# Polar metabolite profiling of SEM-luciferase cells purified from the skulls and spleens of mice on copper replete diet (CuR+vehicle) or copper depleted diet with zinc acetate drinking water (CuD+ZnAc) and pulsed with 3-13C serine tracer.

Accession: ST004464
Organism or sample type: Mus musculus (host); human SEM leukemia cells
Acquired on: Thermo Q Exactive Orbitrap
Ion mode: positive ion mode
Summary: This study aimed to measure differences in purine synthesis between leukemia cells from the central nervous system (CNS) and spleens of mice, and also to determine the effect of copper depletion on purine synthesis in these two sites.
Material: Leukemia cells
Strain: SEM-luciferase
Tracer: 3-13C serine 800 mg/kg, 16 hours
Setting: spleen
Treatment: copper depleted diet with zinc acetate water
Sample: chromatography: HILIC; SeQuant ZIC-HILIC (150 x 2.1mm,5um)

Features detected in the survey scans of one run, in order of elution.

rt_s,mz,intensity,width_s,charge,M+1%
729,433.014,1.3e5,14,-,-
730,709.615,1.2e5,51,-,-
730,621.536,1.0e5,15,-,-
730,429.063,1.0e5,11,-,-
730,415.367,5.7e4,9,-,-
730,399.372,5.6e4,60,-,-
730,459.390,5.3e4,36,-,-
731,483.962,5.2e5,14,-,-
731,218.984,1.5e5,14,-,-
731,463.045,9.3e4,26,-,-
731,710.477,8.9e4,13,-,-
731,712.044,8.5e4,9,-,-
731,228.155,7.0e4,7,-,-
731,238.085,6.3e4,23,-,-
732,422.995,8.3e4,14,-,-
733,709.902,3.0e5,44,-,-
733,546.954,9.8e4,13,-,-
733,400.067,8.2e4,8,-,-
733,512.383,6.7e4,89,-,-
733,272.178,5.9e4,23,-,-
733,178.158,5.2e4,7,-,-
734,505.927,3.2e5,15,1,30
734,429.264,3.1e5,71,-,-
734,464.053,2.3e5,12,-,-
734,328.061,9.0e4,9,-,-
734,118.082,8.7e4,23,-,-
734,415.251,8.5e4,128,-,-
734,535.973,7.7e4,19,-,-
734,712.472,7.1e4,9,-,-
734,397.376,7.0e4,59,-,-
734,208.131,6.6e4,26,-,-
734,658.475,6.4e4,18,-,-
734,224.089,6.0e4,6,-,-
734,241.150,5.8e4,16,-,-
734,121.028,5.1e4,12,-,-
736,407.021,5.9e5,19,1,14
736,480.069,1.7e5,19,-,-
736,306.081,1.4e5,12,-,-
736,429.001,7.2e4,12,-,-
736,369.231,6.7e4,16,-,-
736,143.045,6.3e4,25,-,-
736,240.191,5.4e4,29,-,-
736,321.031,4.7e4,11,-,-
738,266.165,6.0e4,22,-,-
739,162.054,7.4e4,6,-,-
739,190.162,5.2e4,8,-,-
740,709.484,6.7e4,46,-,-
740,165.067,5.4e4,26,-,-
740,736.510,4.9e4,9,-,-
741,367.032,8.9e4,21,-,-
741,163.075,5.7e4,16,-,-
743,161.095,5.3e4,18,-,-
743,216.156,5.0e4,12,-,-
743,121.039,4.7e4,19,-,-
744,189.159,5.1e5,25,-,-
744,118.081,1.1e5,19,-,-
744,312.264,9.7e4,220,-,-
744,112.086,6.5e4,28,-,-
744,445.953,5.4e4,12,-,-
744,174.112,5.1e4,14,-,-
745,382.111,1.3e5,178,-,-
745,584.104,7.4e4,28,-,-
745,828.560,7.2e4,7,-,-
745,164.070,7.1e4,18,-,-
745,114.066,6.8e4,13,-,-
745,498.079,6.0e4,8,-,-
745,114.115,5.9e4,11,-,-
745,112.112,5.2e4,16,-,-
746,357.233,9.3e4,26,-,-
746,181.033,5.7e4,9,-,-
746,162.091,5.5e4,32,-,-
748,519.227,5.0e4,13,-,-
750,196.132,7.1e4,98,-,-
750,261.986,7.0e4,15,-,-
750,152.034,5.5e4,9,-,-
750,435.052,5.2e4,7,-,-
750,234.181,4.7e4,7,-,-
751,254.102,9.6e4,226,-,-
751,208.059,8.4e4,68,-,-
751,356.151,7.2e4,8,-,-
751,150.054,6.7e4,28,-,-
751,303.236,5.4e4,12,-,-
751,147.091,5.3e4,8,-,-
751,166.049,4.8e4,20,-,-
752,162.961,7.5e4,19,-,-
752,166.097,6.4e4,67,-,-
752,309.215,6.3e4,37,-,-
752,178.158,6.0e4,26,-,-
752,535.059,5.1e4,16,-,-
752,123.091,5.0e4,29,-,-
752,301.273,5.0e4,13,-,-
753,119.085,1.7e5,16,-,-
753,409.037,8.5e4,12,-,-
753,241.150,6.0e4,16,-,-
753,173.136,5.9e4,41,-,-
753,238.139,5.3e4,16,-,-
753,156.029,4.9e4,16,-,-
753,71.939,4.8e4,11,-,-
754,184.943,7.0e4,12,-,-
754,358.351,6.6e4,52,-,-
